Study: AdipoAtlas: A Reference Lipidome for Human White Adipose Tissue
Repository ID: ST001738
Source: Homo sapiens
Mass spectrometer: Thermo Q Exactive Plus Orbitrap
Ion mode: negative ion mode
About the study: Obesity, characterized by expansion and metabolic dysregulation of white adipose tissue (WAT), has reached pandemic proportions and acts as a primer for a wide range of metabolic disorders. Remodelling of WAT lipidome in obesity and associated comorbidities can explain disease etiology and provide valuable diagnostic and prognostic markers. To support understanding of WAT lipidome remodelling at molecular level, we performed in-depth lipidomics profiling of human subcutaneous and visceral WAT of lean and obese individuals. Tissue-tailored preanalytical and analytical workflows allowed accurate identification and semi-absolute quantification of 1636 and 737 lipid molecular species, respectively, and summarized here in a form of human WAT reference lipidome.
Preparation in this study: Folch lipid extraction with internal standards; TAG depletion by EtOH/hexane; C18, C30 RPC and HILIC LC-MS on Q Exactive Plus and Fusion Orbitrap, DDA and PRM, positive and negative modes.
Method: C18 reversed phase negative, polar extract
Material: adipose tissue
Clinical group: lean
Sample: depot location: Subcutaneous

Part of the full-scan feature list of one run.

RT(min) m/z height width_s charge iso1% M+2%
20.44 899.647 1.1e6 19 1 53 -
20.44 967.634 3.9e5 23 1 55 18
20.44 1035.622 1.7e5 23 1 50 18
20.44 160.976 1.5e5 32 - - -
20.44 830.664 9.3e4 9 - - -
20.44 896.645 9.0e4 10 1 53 22
20.44 1103.609 7.9e4 25 1 60 23
20.44 961.617 7.4e4 19 1 54 18
20.44 889.618 6.6e4 20 1 63 -
20.44 1029.605 5.8e4 18 1 47 -
20.44 957.606 4.9e4 22 - - -
20.45 860.638 1.1e5 21 1 52 15
20.45 640.589 5.1e4 10 1 43 -
20.45 834.624 4.5e4 18 - - -
20.47 1171.596 4.1e4 26 - - -
20.49 115.021 9.2e4 64 - - -
20.51 115.921 1.9e5 23 - - -
20.51 313.078 4.3e4 9 - - -
20.52 239.060 6.6e4 8 - - -
20.54 136.863 6.1e5 11 - - -
20.59 1093.772 4.8e4 10 1 37 -
20.61 115.921 2.6e5 4 - - -
20.61 860.695 2.1e5 16 1 32 9
20.61 652.589 1.2e5 9 1 45 11
20.61 720.632 1.1e5 9 1 53 -
20.61 1092.769 6.4e4 14 - - -
20.61 744.613 5.0e4 10 1 55 -
20.62 666.596 6.3e5 10 1 46 27
20.62 693.615 2.1e5 9 1 50 -
20.62 928.682 5.6e4 16 - - -
20.64 160.976 1.7e5 12 - - -
20.70 160.976 1.7e5 4 - - -
20.71 678.604 2.5e5 11 1 42 -
20.71 668.576 5.0e4 11 - - -
20.72 871.691 1.1e5 37 1 61 20
20.74 115.921 3.3e5 8 - - -
20.78 711.559 9.8e4 9 - - -
20.78 668.604 8.2e4 8 - - -
20.78 653.619 7.3e4 10 - - -
20.81 902.666 4.7e4 14 1 40 -
20.82 640.581 5.4e5 10 1 46 31
20.82 834.680 1.8e5 14 1 30 -
20.82 624.594 8.5e4 10 - - -
20.83 134.866 5.0e5 18 - - -
20.83 115.921 3.3e5 5 - - -
20.83 1181.797 5.8e4 11 - - -
20.84 874.699 4.7e4 11 - - -
20.89 1180.794 9.1e4 10 - - -
20.89 756.591 9.0e4 12 1 50 -
20.91 785.651 4.6e4 12 1 47 -
20.91 160.976 1.7e5 9 - - -
20.92 682.591 4.8e5 11 1 51 27
20.92 914.666 2.2e5 17 1 29 -
20.92 842.673 1.6e5 11 1 49 16
20.92 709.610 1.6e5 9 1 43 11
20.92 1049.637 9.3e4 22 - - -
20.92 718.616 6.4e4 9 1 48 -
20.92 760.607 5.7e4 9 1 58 -
20.93 981.650 1.9e5 19 1 56 -
20.95 848.685 5.4e4 16 - - -
20.98 913.663 4.4e5 19 - - -
20.98 1106.785 1.1e5 13 1 80 -
20.98 1050.641 5.4e4 21 - - -
20.98 835.647 4.6e4 14 - - -
21.03 1117.625 6.2e4 18 - - -
21.06 239.060 5.2e4 9 - - -
21.06 691.644 4.9e4 9 - - -
21.06 1018.741 4.8e4 10 1 60 -
21.06 1047.759 4.8e4 18 - - -
21.10 160.976 1.7e5 4 - - -
21.10 658.572 8.1e4 10 - - -
21.10 690.641 1.1e5 10 - - -
21.13 666.604 1.1e6 11 1 46 10
21.14 656.576 2.5e5 11 1 50 -
21.15 684.599 4.0e4 8 - - -
21.16 160.976 1.8e5 6 - - -
21.16 379.922 5.7e4 46 - - -
21.18 304.914 8.5e4 125 - - -
21.18 298.887 4.0e4 26 - - -
21.19 296.890 6.5e4 23 - - -
21.19 644.851 4.6e4 21 - - -
21.19 248.900 4.0e4 54 - - -
21.20 310.931 5.9e5 63 - - -
21.20 536.884 8.7e4 40 - - -
21.21 718.856 9.1e4 15 - - -
21.21 333.938 8.3e4 24 - - -
21.21 508.876 7.7e4 44 - - -
21.21 604.872 6.5e4 21 - - -
21.21 401.925 6.4e4 22 - - -
21.21 589.901 4.7e4 20 - - -
21.21 469.913 4.7e4 21 - - -
21.22 650.868 1.6e5 19 - - -
21.22 504.864 9.5e4 20 - - -
21.22 724.873 9.0e4 18 1 19 -
21.22 458.879 6.8e4 42 - - -
21.22 521.913 6.3e4 22 - - -
21.22 372.901 5.9e4 52 - - -
21.22 146.966 5.7e4 22 - - -
21.22 526.867 5.4e4 22 1 32 -
21.22 786.843 4.9e4 12 - - -
21.22 384.875 4.6e4 14 - - -
21.22 854.830 4.2e4 10 - - -
21.22 598.855 4.1e4 20 - - -
21.23 510.881 2.0e5 21 1 10 35
21.23 656.885 1.7e5 19 - - -
21.23 694.636 8.4e4 16 1 59 -
21.23 646.856 7.8e4 19 - - -
21.23 119.947 5.0e4 24 - - -
21.23 714.844 4.9e4 17 - - -
21.23 515.897 4.3e4 23 - - -
21.23 500.853 4.0e4 16 - - -
21.23 578.869 1.3e5 21 - - -
21.23 640.839 4.7e4 19 - - -
21.24 588.898 3.9e5 23 - - -
21.24 572.852 7.7e4 18 - - -
21.24 576.864 6.6e4 26 - - -
21.24 792.860 5.1e4 13 - - -
21.24 634.891 5.0e4 19 - - -
21.24 364.878 4.2e4 23 - - -
21.27 681.614 5.8e4 9 1 40 -
21.28 886.710 4.3e4 17 1 37 -
21.28 656.593 4.1e4 10 1 53 -
21.29 665.628 3.9e5 11 - - -
21.30 654.596 1.3e5 11 1 47 -
21.32 160.976 1.8e5 9 - - -
21.33 664.625 8.0e5 11 - - -
21.33 666.632 8.8e4 11 - - -
21.33 885.707 7.5e4 17 - - -
21.35 256.955 7.0e4 352 - - -
21.36 924.676 7.8e4 11 1 57 -
21.36 846.659 7.7e4 10 1 47 -
21.36 707.639 4.3e4 9 - - -
21.37 856.688 3.4e5 10 1 53 18
21.37 847.691 6.9e4 10 - - -
21.37 706.636 5.2e4 11 - - -
21.37 850.666 4.2e4 18 - - -
21.44 927.678 7.8e5 19 1 56 -
21.44 996.669 1.8e5 19 - - -
21.44 1131.640 1.1e5 23 - - -
21.44 1064.656 9.7e4 20 - - -
21.44 849.662 9.6e4 16 - - -
21.44 799.667 7.5e4 10 - - -
21.45 668.621 8.3e4 8 1 42 -
21.45 1120.800 4.4e4 16 1 57 -
21.46 1057.636 4.5e4 18 - - -
21.49 160.976 1.7e5 3 - - -
21.49 135.011 8.0e4 239 - - -
21.50 997.672 6.8e4 19 1 24 -
21.50 989.648 5.1e4 14 1 58 -
21.51 995.666 3.6e5 19 - - -
21.51 1063.653 1.9e5 22 - - -
21.51 929.685 1.4e5 19 - - -
21.51 704.656 1.0e5 10 1 49 -
21.51 1199.628 6.5e4 22 1 58 -
21.51 1132.644 6.2e4 22 1 38 -
21.51 917.650 5.8e4 20 - - -
21.51 1061.775 5.7e4 18 - - -
21.51 1065.659 4.4e4 16 - - -
21.51 985.637 4.3e4 22 - - -
21.53 239.060 4.1e4 10 - - -
21.56 681.623 2.4e5 11 - - -
21.56 159.066 4.8e4 99 - - -
21.61 680.620 5.7e5 11 - - -
21.61 970.756 1.1e5 12 1 70 26
21.61 670.591 1.2e5 9 1 47 36
21.62 134.866 4.7e5 22 - - -
21.62 682.626 6.0e4 10 - - -
21.62 697.610 5.1e4 8 1 39 -
21.63 160.976 1.9e5 9 - - -
21.67 310.931 5.2e5 8 - - -
21.67 205.014 4.8e4 67 - - -
21.68 160.976 1.7e5 4 - - -
21.74 669.615 1.5e5 9 - - -
21.75 695.630 1.3e5 10 - - -
21.75 652.625 9.2e4 10 1 39 -
21.75 670.608 8.9e4 10 - - -
21.77 134.866 4.9e5 7 - - -
21.77 160.976 1.9e5 5 - - -
21.79 722.647 4.1e4 9 - - -
21.80 668.612 3.4e5 9 - - -
21.80 692.656 9.7e4 9 1 58 -
21.80 696.634 6.9e4 8 - - -
21.80 671.612 5.5e4 9 - - -
21.80 123.009 5.4e4 3 - - -
21.80 138.860 1.6e5 203 - - -
21.87 160.976 2.0e5 114 - - -
21.89 861.706 1.0e5 15 1 62 20
21.94 874.710 4.2e4 25 - - -
21.95 1075.790 7.6e4 13 1 71 -
21.98 666.641 6.1e4 7 1 40 -
21.99 873.707 7.4e4 30 - - -
21.99 687.607 5.8e4 8 - - -
21.99 974.743 4.3e4 13 - - -
22.00 685.610 1.8e5 9 - - -
22.00 984.772 1.2e5 17 1 64 -
22.04 686.602 9.5e4 10 - - -
22.05 694.636 1.1e6 10 1 48 11
22.05 684.607 3.4e5 10 - - -
22.05 711.626 1.5e5 10 1 54 -
22.09 115.921 4.1e5 39 - - -
22.12 115.921 4.1e5 2 - - -
22.13 776.814 4.8e4 44 - - -
22.15 216.937 5.4e4 53 - - -
22.15 692.656 4.8e4 10 1 61 -
22.17 440.889 7.6e4 78 - - -
22.17 576.864 7.5e4 78 - - -
22.17 515.897 5.3e4 113 - - -
22.17 356.924 4.3e4 20 - - -
22.18 191.946 5.6e4 100 - - -
22.18 438.874 4.3e4 96 - - -
22.21 370.887 5.4e4 105 - - -
22.22 115.921 4.6e5 16 - - -
22.22 226.963 5.2e4 30 - - -
22.23 310.931 6.1e5 143 - - -
22.23 572.852 1.2e5 110 - - -
22.23 598.855 5.3e4 104 - - -
22.24 492.899 5.3e4 48 - - -
22.24 452.862 4.2e4 64 - - -
22.25 232.764 4.1e4 63 - - -
22.25 504.864 1.4e5 115 - - -
22.25 594.854 7.1e4 115 - - -
22.25 666.842 4.4e4 48 - - -
22.28 116.928 8.6e4 192 - - -
22.28 424.912 5.0e4 92 - - -
22.29 696.651 5.0e4 8 1 55 -
22.29 560.886 4.3e4 86 - - -
22.30 112.988 5.9e4 7 - - -
22.33 988.757 5.3e4 8 - - -
22.35 998.788 1.7e5 13 1 68 27
22.40 157.872 4.6e4 156 - - -
22.42 698.622 9.0e5 9 1 42 27
22.42 263.877 1.4e5 193 - - -
22.42 822.629 8.8e4 9 1 65 -
22.42 160.935 6.3e4 82 - - -
22.43 725.642 3.3e5 10 1 54 14
22.43 776.639 9.0e4 9 1 48 -
22.43 640.839 7.9e4 109 - - -
22.43 265.875 7.0e4 184 - - -
22.43 734.648 6.7e4 9 1 56 -
22.43 530.867 6.1e4 69 - - -
22.44 644.851 6.1e4 67 - - -
22.44 662.842 5.1e4 68 - - -
22.47 786.843 8.1e4 95 - - -
22.47 244.888 4.1e4 119 - - -
22.50 650.868 2.3e5 144 - - -
22.50 718.856 1.5e5 113 - - -
22.50 854.830 5.6e4 98 - - -
22.50 506.861 5.0e4 82 - - -
22.51 181.976 4.3e4 17 - - -
22.57 708.826 5.8e4 98 - - -
22.57 583.884 4.6e4 110 1 44 -
22.65 216.937 6.1e4 10 - - -
22.67 820.740 4.0e4 12 - - -
22.69 1012.803 9.2e4 11 - - -
22.72 158.978 1.1e6 3 - - -
22.74 1013.807 6.5e4 8 - - -
22.76 156.981 4.9e4 102 - - -
22.77 1447.964 6.1e4 13 1 91 -
22.78 312.876 4.3e4 106 - - -
22.82 158.975 7.4e5 15 - - -
22.84 205.014 4.7e4 53 - - -
22.89 216.937 6.0e4 10 - - -
22.91 158.978 1.2e6 15 - - -
22.93 159.976 1.0e5 117 - - -
22.96 101.934 5.8e4 106 - - -
22.98 1026.819 6.0e4 10 - - -
23.00 216.937 5.5e4 7 - - -
23.01 860.847 8.5e4 77 - - -
23.01 115.921 5.3e5 100 - - -
23.01 850.819 5.6e4 47 - - -
23.01 1027.823 5.4e4 8 - - -
23.02 158.975 7.4e5 50 - - -
23.02 100.933 3.9e5 144 - - -
23.06 116.921 7.4e4 117 - - -
23.08 500.853 9.3e4 103 - - -
23.09 216.937 5.7e4 9 - - -
23.10 928.835 4.7e4 45 - - -
23.10 181.976 4.6e4 23 - - -
23.16 205.014 5.9e4 45 - - -
23.21 848.771 1.1e5 9 - - -
23.21 112.983 6.1e4 9 - - -
23.24 849.775 6.4e4 8 1 33 -
23.25 822.756 5.4e4 7 - - -
23.26 216.937 5.2e4 7 - - -
23.28 165.979 2.5e5 354 - - -
23.30 1309.917 4.5e4 19 - - -
23.30 638.824 4.2e4 39 - - -
23.31 648.853 7.2e4 102 - - -
23.31 134.047 6.4e4 348 - - -
23.32 137.035 8.6e4 465 - - -
23.38 605.888 6.7e4 86 - - -
23.40 216.937 5.5e4 8 - - -
23.40 570.837 5.0e4 73 - - -
23.44 782.831 8.9e4 89 - - -
23.45 636.828 6.0e4 81 - - -
23.45 556.874 4.6e4 86 - - -
23.49 502.850 5.7e4 88 - - -
23.54 134.866 9.3e5 53 - - -
23.59 117.056 4.0e4 154 - - -
23.59 1323.932 5.5e4 29 1 81 44
23.59 239.060 4.0e4 10 - - -
23.72 181.976 4.3e4 8 - - -
23.81 181.976 4.0e4 3 - - -
23.84 134.865 1.0e6 9 - - -
23.84 646.856 2.2e5 123 - - -
23.84 714.844 1.5e5 118 - - -
23.84 672.859 1.1e5 28 - - -
23.84 740.846 5.6e4 80 - - -
23.84 1337.948 4.1e4 23 1 80 40
23.84 724.873 2.6e5 123 - - -
23.84 634.891 8.3e4 122 - - -
23.84 186.982 5.8e4 123 - - -
23.84 112.999 4.1e4 26 - - -
23.85 792.860 1.7e5 115 - - -
23.91 568.840 8.2e4 119 - - -
23.91 725.876 4.3e4 24 - - -
23.92 657.889 6.1e4 98 - - -
23.92 704.815 4.6e4 21 - - -
23.93 160.976 1.9e5 19 - - -
23.94 716.840 4.7e4 26 - - -
23.95 662.830 4.3e4 26 - - -
24.04 139.007 3.0e5 113 - - -
24.04 160.976 1.8e5 3 - - -
24.04 702.878 5.2e4 26 - - -
24.11 181.976 4.3e4 16 - - -
24.13 160.976 1.9e5 5 - - -
24.13 112.987 6.7e4 6 - - -
24.13 133.012 5.2e4 25 - - -
24.14 181.976 5.0e4 4 - - -
24.16 205.014 7.2e4 5 - - -
24.16 114.990 9.1e4 364 - - -
24.17 204.017 6.6e4 18 - - -
24.17 104.021 5.5e4 103 - - -
24.18 105.017 1.1e5 439 - - -
24.19 160.976 2.1e5 7 - - -
24.20 204.124 1.2e5 21 - - -
24.20 205.014 7.1e4 17 - - -
24.25 761.597 8.3e4 33 - - -
24.29 762.600 4.3e4 29 - - -
24.29 115.921 3.3e5 17 - - -
24.34 854.830 4.9e4 22 - - -
24.38 657.889 7.3e4 25 - - -
24.38 216.937 5.7e4 43 - - -
24.38 181.976 4.5e4 13 - - -
24.42 594.843 5.9e4 22 - - -
24.42 725.876 4.3e4 15 - - -
24.42 134.865 1.0e6 35 - - -
24.42 500.853 8.7e4 29 - - -
24.42 488.887 5.0e4 26 - - -
24.43 646.856 2.4e5 25 - - -
24.43 714.844 1.6e5 22 - - -
24.43 792.860 1.6e5 24 - - -
24.43 537.900 9.2e4 24 - - -
24.43 786.843 7.9e4 26 - - -
24.43 740.846 7.0e4 24 - - -
24.44 782.831 1.0e5 20 1 16 -
24.44 502.850 5.3e4 26 - - -
24.45 850.818 6.5e4 23 - - -
24.45 716.840 5.0e4 22 - - -
24.46 708.826 4.9e4 22 - - -
24.48 181.976 4.3e4 8 - - -
24.48 115.921 3.8e5 12 - - -
24.48 648.853 8.3e4 21 - - -
24.48 662.830 4.7e4 21 - - -
24.48 673.875 4.1e4 18 - - -
24.49 134.865 1.1e6 11 - - -
24.50 310.931 4.7e5 62 - - -
24.50 568.840 8.3e4 25 - - -
24.50 570.837 5.1e4 21 - - -
24.50 928.835 5.1e4 22 - - -
24.51 724.872 2.9e5 25 - - -
24.51 444.891 1.7e5 32 - - -
24.51 860.847 9.2e4 23 - - -
24.51 263.877 9.0e4 21 - - -
24.51 636.828 6.4e4 24 - - -
24.51 265.875 5.0e4 21 - - -
24.51 511.885 4.3e4 20 - - -
24.51 704.815 4.3e4 23 - - -
24.51 918.806 4.1e4 21 - - -
24.54 605.888 5.4e4 24 - - -
24.54 808.834 4.6e4 22 - - -
24.55 556.874 4.7e4 22 - - -
24.58 702.878 6.8e4 25 - - -
24.58 579.872 4.1e4 23 - - -
24.60 216.937 6.0e4 27 - - -
24.61 160.976 2.2e5 20 - - -
24.64 181.976 4.6e4 5 - - -
24.65 137.024 1.1e5 305 - - -
24.66 115.921 2.3e5 5 - - -
24.70 205.014 7.7e4 5 - - -
24.71 181.976 4.1e4 4 - - -
24.72 160.976 2.3e5 5 - - -
24.73 138.987 5.0e4 31 - - -
24.75 231.932 2.1e5 496 - - -
24.76 181.976 4.0e4 3 - - -
24.77 132.868 1.1e6 3 - - -
24.77 160.976 2.3e5 5 - - -
24.80 115.921 2.3e5 5 - - -
24.82 160.976 2.2e5 3 - - -
24.87 160.976 2.1e5 2 - - -
